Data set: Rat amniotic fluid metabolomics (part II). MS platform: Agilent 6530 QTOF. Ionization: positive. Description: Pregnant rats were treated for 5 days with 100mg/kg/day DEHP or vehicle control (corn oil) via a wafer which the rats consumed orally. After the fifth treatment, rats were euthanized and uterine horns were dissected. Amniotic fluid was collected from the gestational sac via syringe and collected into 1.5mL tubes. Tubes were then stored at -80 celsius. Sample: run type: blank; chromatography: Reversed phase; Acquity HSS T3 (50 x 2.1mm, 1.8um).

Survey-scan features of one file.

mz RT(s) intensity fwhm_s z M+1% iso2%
158.999 1331 4.3e3 6 - - -
305.245 1332 1.9e4 4 - - -
99.970 1332 1.8e4 6 - - -
140.995 1332 1.5e4 6 - - -
595.380 1332 1.3e4 4 - - -
309.236 1332 1.3e4 3 - - -
116.986 1332 1.2e4 5 - - -
311.252 1332 1.2e4 4 - - -
505.342 1332 1.1e4 6 - - -
141.960 1332 1.1e4 6 - - -
409.261 1332 9.4e3 2 1 27 29
129.979 1332 8.2e3 5 - - -
504.317 1332 8.1e3 4 - - -
101.965 1332 6.8e3 6 - - -
459.309 1332 6.7e3 3 - - -
142.991 1332 5.8e3 6 - - -
335.254 1332 5.1e3 4 - - -
337.105 1332 5.0e3 3 - - -
110.009 1332 4.6e3 6 - - -
206.632 1332 4.0e3 4 - - -
144.980 1332 4.0e3 6 - - -
182.980 1332 3.5e3 5 - - -
357.240 1332 2.4e4 3 1 21 -
145.954 1332 1.9e4 6 1 10 15
381.241 1332 1.9e4 3 - - -
505.346 1332 1.3e4 3 - - -
639.407 1332 1.3e4 3 1 40 -
427.251 1332 1.1e4 3 - - -
487.337 1332 1.1e4 4 - - -
485.325 1332 1.1e4 4 1 37 -
503.327 1332 1.0e4 4 - - -
387.252 1332 8.5e3 3 - - -
355.278 1332 8.1e3 3 - - -
463.330 1332 7.9e3 3 - - -
168.983 1332 7.0e3 6 - - -
375.253 1332 6.0e3 4 - - -
158.012 1332 5.8e3 6 - - -
382.251 1332 5.4e3 3 - - -
447.328 1332 4.5e3 3 - - -
341.252 1332 3.9e3 4 - - -
304.654 1333 1.1e4 3 - - -
683.432 1333 1.1e4 3 1 42 15
389.265 1333 6.4e3 3 1 30 -
416.770 1333 4.7e3 2 - - -
433.782 1333 3.6e3 6 - - -
297.148 1333 2.7e4 2 2 32 -
526.300 1333 2.7e4 2 - - -
592.335 1333 1.6e4 3 - - -
277.632 1333 1.5e4 2 1 20 -
298.145 1333 1.2e4 3 2 30 -
269.644 1333 1.2e4 2 - - -
521.634 1333 1.0e4 2 3 64 -
277.137 1333 9.9e3 3 - - -
275.634 1333 9.8e3 3 - - -
552.820 1333 9.2e3 2 - - -
727.456 1333 8.8e3 3 1 42 -
799.980 1333 8.0e3 3 2 91 -
296.148 1333 5.4e3 2 - - -
507.820 1333 5.3e3 10 - - -
275.135 1333 4.3e3 2 - - -
600.263 1333 3.8e3 2 - - -
508.827 1333 3.7e3 3 - - -
771.963 1334 2.7e4 5 2 84 -
765.982 1334 1.8e4 2 2 82 -
771.475 1334 1.0e4 4 - - -
770.963 1334 8.6e3 5 - - -
774.464 1334 5.9e3 2 2 149 -
770.467 1334 5.5e3 6 - - -
478.328 1335 8.7e3 4 1 28 -
949.624 1336 1.7e4 3 1 50 15
989.624 1337 6.0e3 3 2 110 -
971.608 1337 5.6e3 3 1 51 -
741.955 1337 4.7e3 3 2 90 -
975.644 1337 3.8e3 3 1 65 -
775.984 1337 2.0e4 3 2 86 -
599.438 1337 1.8e4 3 - - -
796.972 1337 1.0e4 3 2 79 -
494.291 1337 9.3e3 2 2 63 -
476.278 1337 5.1e3 5 - - -
754.975 1337 3.9e3 2 - - -
778.986 1337 3.7e3 3 - - -
297.148 1338 2.4e4 5 2 34 -
526.302 1338 2.2e4 4 2 40 -
277.632 1338 1.3e4 5 2 37 -
549.316 1338 1.3e4 3 - - -
298.146 1338 1.1e4 5 2 35 -
269.644 1338 9.7e3 4 2 24 -
275.635 1338 7.7e3 4 2 32 -
812.987 1338 7.1e3 3 2 93 -
800.986 1338 6.9e3 3 2 83 -
549.809 1338 6.6e3 3 2 97 -
538.308 1338 6.2e3 6 - - -
790.986 1338 6.1e3 3 2 77 -
246.624 1338 5.7e3 4 - - -
521.634 1338 5.2e3 3 - - -
767.474 1338 5.1e3 3 - - -
791.977 1338 4.9e3 3 2 70 -
821.974 1338 3.7e3 2 - - -
779.983 1338 3.5e3 3 - - -
580.293 1338 2.4e4 4 1 35 16
